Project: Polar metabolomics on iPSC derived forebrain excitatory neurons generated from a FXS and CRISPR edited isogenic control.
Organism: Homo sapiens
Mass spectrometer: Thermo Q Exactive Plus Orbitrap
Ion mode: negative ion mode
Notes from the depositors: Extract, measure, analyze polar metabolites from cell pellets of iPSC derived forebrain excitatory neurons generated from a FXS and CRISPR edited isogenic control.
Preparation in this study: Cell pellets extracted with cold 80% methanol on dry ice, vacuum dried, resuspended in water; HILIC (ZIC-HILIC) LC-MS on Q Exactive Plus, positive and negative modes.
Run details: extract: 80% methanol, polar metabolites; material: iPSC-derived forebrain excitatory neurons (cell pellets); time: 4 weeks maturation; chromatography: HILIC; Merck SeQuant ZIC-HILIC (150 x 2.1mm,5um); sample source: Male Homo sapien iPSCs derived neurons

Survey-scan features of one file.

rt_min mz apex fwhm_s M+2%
14.24 189.041 7.6e4 7 -
14.24 207.088 7.0e4 6 -
14.24 76.003 7.0e4 20 -
14.24 192.077 7.0e4 26 -
14.24 164.065 6.8e4 6 -
14.24 174.041 6.7e4 20 -
14.24 137.054 6.4e4 13 -
14.24 123.038 6.1e4 7 -
14.24 109.003 5.9e4 6 -
14.24 122.071 5.5e4 48 -
14.24 231.100 5.4e4 3 -
14.24 206.068 5.4e4 19 -
14.24 259.095 5.4e4 4 -
14.24 182.056 5.3e4 35 -
14.24 231.089 5.2e4 4 -
14.24 141.066 5.2e4 20 -
14.24 256.084 5.0e4 6 -
14.24 168.041 4.9e4 42 -
14.24 108.032 4.8e4 28 -
14.24 115.014 4.8e4 7 -
14.24 254.105 4.8e4 6 -
14.24 113.023 4.7e4 131 -
14.24 221.068 4.7e4 6 -
14.24 181.051 4.6e4 16 -
14.24 285.111 4.5e4 4 -
14.24 167.045 4.5e4 12 -
14.24 95.060 4.3e4 35 -
14.24 189.089 4.2e4 12 -
14.24 238.085 4.2e4 4 -
14.24 136.014 4.1e4 9 -
14.24 207.052 4.1e4 12 -
14.24 139.061 3.9e4 12 -
14.24 270.111 3.9e4 6 -
14.24 233.068 3.9e4 4 -
14.24 253.121 3.8e4 4 -
14.24 199.133 3.6e4 30 -
14.24 129.029 3.6e4 6 -
14.24 204.077 3.5e4 9 -
14.26 84.019 9.9e4 7 -
14.26 94.040 8.6e4 7 -
14.26 118.004 8.5e4 20 -
14.26 220.084 7.7e4 6 -
14.26 153.030 7.2e4 7 -
14.26 141.030 6.7e4 20 -
14.26 93.045 6.6e4 7 -
14.26 201.089 6.6e4 7 -
14.26 158.054 5.9e4 17 -
14.26 160.070 5.7e4 7 -
14.26 180.041 5.2e4 28 -
14.26 187.098 5.0e4 17 -
14.26 123.066 4.7e4 6 -
14.26 242.068 4.5e4 6 -
14.26 127.014 4.0e4 12 -
14.26 256.121 3.5e4 4 -
14.33 117.020 1.3e5 6 -
14.33 134.071 7.1e4 6 -
14.33 144.019 5.3e4 20 -
14.33 121.059 3.7e4 28 -
14.36 215.068 4.4e4 12 -
14.43 134.071 1.1e5 17 -
14.43 163.050 3.6e4 10 -
14.43 215.057 3.4e4 12 -
14.46 117.020 1.2e5 7 -
14.46 220.084 5.7e4 3 -
14.46 188.046 3.8e4 6 -
14.55 117.020 1.2e5 6 -
14.55 92.032 4.0e4 39 -
14.55 231.100 3.8e4 4 -
14.55 196.910 3.8e4 26 -
14.55 216.934 3.6e4 22 -
14.58 94.971 4.3e4 23 -
14.58 115.014 3.8e4 13 -
14.65 94.003 2.3e5 17 -
14.65 273.883 5.0e4 183 -
14.65 164.057 4.9e4 12 -
14.65 187.073 4.8e4 35 -
14.65 227.104 4.7e4 10 -
14.65 206.068 4.5e4 39 -
14.65 72.992 4.4e4 17 -
14.65 176.065 4.2e4 23 -
14.65 131.043 3.8e4 12 -
14.65 92.013 3.6e4 9 -
14.67 94.037 3.7e4 39 -
14.70 213.186 4.1e4 109 -
14.72 122.071 4.0e4 32 -
14.72 174.030 3.8e4 22 -
14.75 134.071 1.2e5 13 -
14.75 158.054 4.7e4 32 -
14.75 123.038 4.6e4 23 -
14.75 167.045 3.7e4 9 -
14.75 186.067 3.7e4 13 -
14.77 117.020 1.3e5 7 -
14.77 182.056 4.8e4 28 -
14.77 200.173 4.4e4 99 -
14.77 149.082 3.6e4 7 -
14.77 155.045 3.5e4 9 -
14.77 137.054 3.4e4 6 -
14.79 196.935 3.6e4 33 -
14.84 231.100 3.9e4 7 -
14.87 178.073 5.4e4 17 -
